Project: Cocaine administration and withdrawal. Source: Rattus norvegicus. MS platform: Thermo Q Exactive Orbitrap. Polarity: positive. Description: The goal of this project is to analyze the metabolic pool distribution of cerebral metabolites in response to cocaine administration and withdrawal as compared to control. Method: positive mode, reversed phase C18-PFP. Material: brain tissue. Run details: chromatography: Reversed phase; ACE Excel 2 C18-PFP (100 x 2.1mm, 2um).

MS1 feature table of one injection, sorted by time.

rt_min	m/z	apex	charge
2.73	704.2	7.5e4	-
2.73	349.9	6.7e4	-
2.73	976.0	6.3e4	-
2.73	722.6	5.2e4	-
2.73	351.9	4.3e4	-
2.73	330.9	3.9e4	-
2.73	156.2	3.7e4	-
2.73	343.6	3.7e4	-
2.73	735.1	3.4e4	-
2.73	999.6	2.9e4	-
2.73	701.3	2.9e4	-
2.74	466.4	1.2e5	-
2.74	154.2	1.1e5	-
2.74	350.9	1.1e5	-
2.74	723.7	9.2e4	-
2.74	747.7	7.9e4	1
2.74	231.3	7.6e4	-
2.74	938.7	7.3e4	-
2.74	369.9	6.7e4	-
2.74	961.1	4.9e4	-
2.74	503.9	4.4e4	-
2.74	230.3	4.2e4	-
2.74	899.1	4.1e4	-
2.74	313.0	4.0e4	-
2.74	379.8	3.9e4	-
2.74	352.9	3.7e4	-
2.74	374.3	3.6e4	-
2.74	333.9	3.6e4	-
2.74	851.8	3.3e4	-
2.74	854.9	3.2e4	-
2.74	883.1	3.1e4	-
2.74	932.9	3.0e4	-
2.74	913.0	2.6e4	-
2.74	821.4	2.5e4	-
2.74	721.2	4.7e4	-
2.74	105.1	4.4e4	-
2.74	994.0	4.2e4	-
2.74	703.3	3.1e4	-
2.75	670.4	9.4e4	-
2.75	658.3	7.2e4	-
2.75	865.5	6.8e4	1
2.75	662.8	4.4e4	-
2.75	577.3	4.0e4	-
2.75	895.7	3.8e4	-
2.75	954.6	3.6e4	-
2.75	754.8	3.2e4	-
2.75	532.8	3.1e4	-
2.75	959.4	2.8e4	-
2.75	760.7	2.6e4	-
2.75	716.2	1.1e5	1
2.75	824.1	7.6e4	-
2.75	705.1	7.6e4	1
2.75	692.7	7.1e4	-
2.75	573.2	5.6e4	-
2.75	457.3	5.0e4	1
2.75	543.5	4.8e4	-
2.75	731.2	4.3e4	-
2.75	562.3	4.2e4	-
2.75	908.0	3.5e4	-
2.75	767.9	3.2e4	1
2.75	860.7	3.1e4	-
2.75	733.8	3.0e4	-
2.75	878.1	2.7e4	-
2.75	691.3	2.6e4	-
2.76	618.1	8.3e4	-
2.76	618.8	8.3e4	-
2.76	660.9	7.3e4	-
2.76	555.2	6.4e4	-
2.76	662.4	6.0e4	1
2.76	672.1	5.9e4	-
2.76	82.9	3.5e4	-
2.76	696.0	3.4e4	-
2.76	792.6	2.9e4	-
2.76	713.2	2.9e4	-
2.76	564.4	2.8e4	-
2.77	672.8	6.7e4	-
2.77	339.2	4.5e4	-
2.77	396.7	3.9e4	-
2.77	349.2	3.4e4	-
2.77	840.7	3.4e4	-
2.77	579.9	3.0e4	-
2.77	706.8	2.7e4	-
2.78	739.3	1.0e5	-
2.78	653.3	4.1e4	-
2.78	929.0	3.7e4	-
2.78	766.2	3.6e4	-
2.78	238.2	1.0e5	1
2.78	165.5	8.5e4	-
2.78	643.1	7.8e4	-
2.78	622.2	4.5e4	1
2.78	240.2	4.2e4	-
2.78	707.8	3.8e4	-
2.78	790.5	3.6e4	-
2.78	556.0	3.6e4	-
2.78	837.2	3.5e4	-
2.79	334.1	3.8e4	1
2.79	683.0	2.9e4	1
2.79	793.4	2.7e4	1
2.79	323.1	8.6e4	1
2.79	619.3	4.1e4	-
2.79	332.1	2.9e4	-
2.79	984.0	2.6e4	-
2.80	536.1	1.1e5	-
2.80	652.7	8.1e4	-
2.80	619.9	7.8e4	-
2.80	493.7	6.0e4	-
2.80	714.4	4.6e4	-
2.80	621.3	3.9e4	-
2.80	601.8	3.5e4	-
2.80	742.7	3.3e4	-
2.80	553.2	2.6e4	-
2.81	563.8	1.1e5	1
2.81	803.6	9.3e4	-
2.81	161.1	9.0e4	-
2.81	95.4	8.4e4	-
2.81	819.1	7.7e4	1
2.81	985.8	7.6e4	-
2.81	473.2	6.1e4	-
2.81	451.1	4.1e4	-
2.81	394.2	3.8e4	-
2.81	558.4	3.4e4	-
2.81	622.7	3.0e4	-
2.81	844.6	2.8e4	-
2.81	429.1	2.8e4	-
2.81	526.3	2.7e4	-
2.81	689.2	2.6e4	-
2.81	494.3	2.6e4	-
2.82	178.1	8.6e4	-
2.82	873.7	8.3e4	-
2.82	882.2	8.1e4	-
2.82	522.0	5.4e4	-
2.82	693.7	4.8e4	1
2.82	803.2	4.6e4	-
2.82	499.2	3.8e4	-
2.82	600.6	3.6e4	-
2.82	664.5	3.2e4	-
2.82	582.3	3.1e4	-
2.82	755.3	2.9e4	-
2.82	603.4	2.8e4	-
2.82	835.6	2.6e4	-
2.82	557.8	2.5e4	-
2.82	665.4	7.7e4	-
2.82	545.8	7.3e4	-
2.82	393.4	6.0e4	-
2.82	371.2	5.9e4	-
2.82	809.4	4.4e4	-
2.82	760.1	4.0e4	-
2.82	575.0	3.9e4	-
2.82	512.7	3.6e4	-
2.82	872.8	3.6e4	-
2.82	440.5	3.5e4	-
2.82	563.2	3.3e4	-
2.82	657.4	3.2e4	-
2.82	533.9	2.7e4	-
2.83	969.7	1.1e5	-
2.83	454.4	9.2e4	-
2.83	699.5	7.9e4	-
2.83	869.5	6.3e4	-
2.83	212.1	5.9e4	-
2.83	733.2	5.6e4	1
2.83	340.3	5.5e4	-
2.83	673.1	5.3e4	-
2.83	614.8	5.3e4	-
2.83	549.9	4.8e4	-
2.83	687.1	3.4e4	-
2.83	573.6	3.3e4	-
2.83	591.0	2.7e4	-
2.84	149.1	1.2e5	-
2.84	524.2	7.1e4	1
2.84	768.1	5.4e4	-
2.84	610.2	5.0e4	-
2.84	507.8	4.1e4	-
2.84	315.2	3.7e4	-
2.84	550.9	3.6e4	-
2.84	561.5	3.4e4	-
2.84	574.1	3.2e4	-
2.84	229.1	3.2e4	-
2.84	537.1	2.9e4	-
2.84	301.1	2.9e4	-
2.84	511.8	2.8e4	-
2.84	792.1	2.6e4	-
2.84	636.4	8.1e4	-
2.84	661.2	7.6e4	-
2.84	682.4	7.3e4	-
2.84	852.4	6.6e4	-
2.84	148.2	4.0e4	-
2.84	523.9	4.0e4	-
2.84	727.0	3.9e4	-
2.84	527.2	3.3e4	-
2.84	882.7	2.9e4	-
2.85	634.6	9.1e4	-
2.85	846.9	7.9e4	-
2.85	709.8	6.8e4	-
2.85	494.9	5.6e4	-
2.85	867.9	5.1e4	-
2.85	276.3	4.0e4	-
2.85	426.2	3.5e4	-
2.85	691.9	2.8e4	-
2.85	735.3	2.8e4	-
2.86	508.2	1.1e5	-
